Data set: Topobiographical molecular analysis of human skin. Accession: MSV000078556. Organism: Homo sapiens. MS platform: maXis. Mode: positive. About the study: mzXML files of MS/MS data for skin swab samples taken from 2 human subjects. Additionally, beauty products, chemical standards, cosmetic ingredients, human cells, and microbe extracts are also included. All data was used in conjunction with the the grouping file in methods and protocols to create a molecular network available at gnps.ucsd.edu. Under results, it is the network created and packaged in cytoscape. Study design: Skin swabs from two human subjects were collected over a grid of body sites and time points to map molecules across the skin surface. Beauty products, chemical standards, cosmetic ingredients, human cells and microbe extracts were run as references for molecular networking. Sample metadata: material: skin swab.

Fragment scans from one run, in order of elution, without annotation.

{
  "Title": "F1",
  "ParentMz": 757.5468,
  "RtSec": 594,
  "mz_values": [115.1114, 173.1529, 231.1961, 289.2390, 725.0022, 727.5118, 754.0511, 754.5526, 755.0530, 755.5565],
  "intensity_values": [4, 5, 4, 3, 3, 3, 70, 100, 68, 27]
}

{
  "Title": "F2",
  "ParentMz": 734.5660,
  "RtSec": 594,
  "mz_values": [115.1101, 117.0909, 173.1520, 231.1937, 233.1731, 289.2371, 291.2097, 349.2635, 724.5027, 733.0162],
  "intensity_values": [18, 18, 21, 28, 7, 9, 8, 7, 11, 100]
}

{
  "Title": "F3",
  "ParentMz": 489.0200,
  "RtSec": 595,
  "mz_values": [173.1521, 203.1095, 222.1368, 231.0900, 251.1601, 307.1394, 347.1765, 405.2123, 483.3327, 486.8094],
  "intensity_values": [97, 72, 72, 85, 92, 83, 72, 75, 100, 75]
}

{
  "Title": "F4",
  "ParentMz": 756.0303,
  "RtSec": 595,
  "mz_values": [115.1114, 173.1532, 724.5051, 725.0002, 735.4894, 752.0756, 752.5762, 753.0757, 753.5726, 754.0500],
  "intensity_values": [11, 10, 15, 10, 14, 32, 43, 24, 10, 100]
}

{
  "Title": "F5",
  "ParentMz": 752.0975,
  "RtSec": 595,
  "mz_values": [115.1097, 117.0918, 173.1527, 175.1296, 231.1948, 724.4983, 724.9911, 743.0597, 743.5566, 750.5647],
  "intensity_values": [37, 35, 100, 26, 38, 36, 32, 35, 27, 26]
}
